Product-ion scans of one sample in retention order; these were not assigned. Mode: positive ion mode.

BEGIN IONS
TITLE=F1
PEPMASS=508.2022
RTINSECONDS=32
103.055 57
120.081 891
121.085 119
131.069 21
149.061 95
166.086 999
167.090 109
200.045 26
205.069 21
327.116 35
329.123 21
345.131 102
347.094 49
END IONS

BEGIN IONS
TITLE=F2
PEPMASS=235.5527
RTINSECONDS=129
89.039 99
117.034 251
124.989 100
135.044 410
143.003 154
145.026 209
152.989 51
161.011 164
163.039 999
164.040 59
167.003 49
169.015 66
170.999 93
177.047 43
179.020 43
185.011 114
186.994 58
189.007 111
193.042 45
203.023 56
213.007 78
231.017 101
END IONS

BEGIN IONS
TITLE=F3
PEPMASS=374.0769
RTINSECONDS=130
117.033 47
135.044 195
136.048 22
145.028 135
163.039 999
164.043 90
185.013 24
203.024 27
231.018 37
237.010 23
249.025 37
255.017 63
267.040 23
273.027 140
341.056 23
END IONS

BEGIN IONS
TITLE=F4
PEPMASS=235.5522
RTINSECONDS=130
89.036 84
107.047 60
117.032 202
124.990 120
135.044 557
143.003 205
145.028 303
152.988 65
161.011 221
163.039 999
164.043 119
167.003 86
169.015 70
170.998 70
185.012 114
186.996 45
187.029 62
189.006 93
203.023 70
213.010 127
214.012 47
231.018 195
END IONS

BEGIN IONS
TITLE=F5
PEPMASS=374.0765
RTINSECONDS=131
117.033 79
124.991 20
135.044 163
143.002 20
145.028 108
161.011 24
163.039 999
164.042 89
165.046 21
185.013 26
189.008 29
203.025 28
213.006 24
215.055 27
231.017 31
237.006 36
249.030 38
255.017 51
267.042 22
273.029 132
END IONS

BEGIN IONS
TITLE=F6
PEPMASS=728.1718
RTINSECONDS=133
163.039 501
164.043 47
215.055 26
355.104 102
374.078 61
375.125 32
377.085 999
378.089 121
411.061 21
585.113 36
END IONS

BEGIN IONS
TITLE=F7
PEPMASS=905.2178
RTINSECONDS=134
145.029 29
163.039 999
164.044 117
374.076 705
375.080 88
376.073 40
383.083 62
387.064 28
411.059 45
429.077 68
551.121 579
551.625 299
552.074 28
552.143 69
552.628 51
567.105 52
585.117 141
586.124 36
603.124 29
747.144 228
748.146 92
749.139 38
END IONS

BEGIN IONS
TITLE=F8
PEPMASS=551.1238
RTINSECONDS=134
135.044 58
145.029 54
163.039 999
164.041 110
195.089 31
203.025 26
213.008 20
231.015 42
249.026 46
273.030 73
323.040 24
341.057 27
369.048 21
374.072 35
377.088 23
387.059 42
393.052 45
405.075 26
411.062 111
412.072 30
429.073 134
430.077 24
447.081 21
END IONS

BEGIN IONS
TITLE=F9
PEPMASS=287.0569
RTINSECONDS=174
98.977 25
135.043 77
137.031 33
157.067 18
171.044 20
199.043 23
201.056 109
213.053 38
231.067 38
241.048 25
287.055 999
END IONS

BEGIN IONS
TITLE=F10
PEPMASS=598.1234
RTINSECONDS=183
123.044 167
127.040 260
135.044 174
139.038 602
163.041 225
255.022 184
257.046 887
258.050 278
271.059 162
275.059 271
279.028 177
311.055 443
313.069 289
357.030 440
363.036 195
370.057 186
375.041 439
409.096 485
410.095 190
431.073 274
449.085 999
450.091 177
465.048 306
466.047 165
483.057 574
484.064 188
509.079 162
522.096 174
END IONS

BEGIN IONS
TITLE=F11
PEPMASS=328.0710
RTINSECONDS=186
89.060 50
111.046 34
124.048 36
139.039 999
140.041 82
147.045 138
148.049 53
165.994 58
179.004 88
197.013 130
202.014 42
209.013 94
215.021 83
219.018 44
227.020 163
239.021 46
245.035 116
257.037 41
321.038 35
END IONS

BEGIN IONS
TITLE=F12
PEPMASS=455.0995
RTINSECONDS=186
123.043 77
131.052 24
139.039 999
140.041 77
165.054 60
179.003 43
191.005 38
197.012 36
209.014 60
215.024 43
227.023 118
239.023 27
243.013 28
245.033 114
252.046 52
255.017 27
273.080 25
291.087 40
303.048 39
317.033 46
319.061 25
329.036 58
347.046 216
348.047 47
349.051 24
361.060 27
365.053 164
366.057 42
END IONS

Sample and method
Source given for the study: food metagenome
Acquired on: maXis
Extract: ethanol-water (19:1)
Material: Apple_raw
Food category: food_source_plant
Setting: solid material, frozen
Method: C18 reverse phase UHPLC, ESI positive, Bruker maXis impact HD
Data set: GFOP - Food - Beverage - Data set 1
Tags: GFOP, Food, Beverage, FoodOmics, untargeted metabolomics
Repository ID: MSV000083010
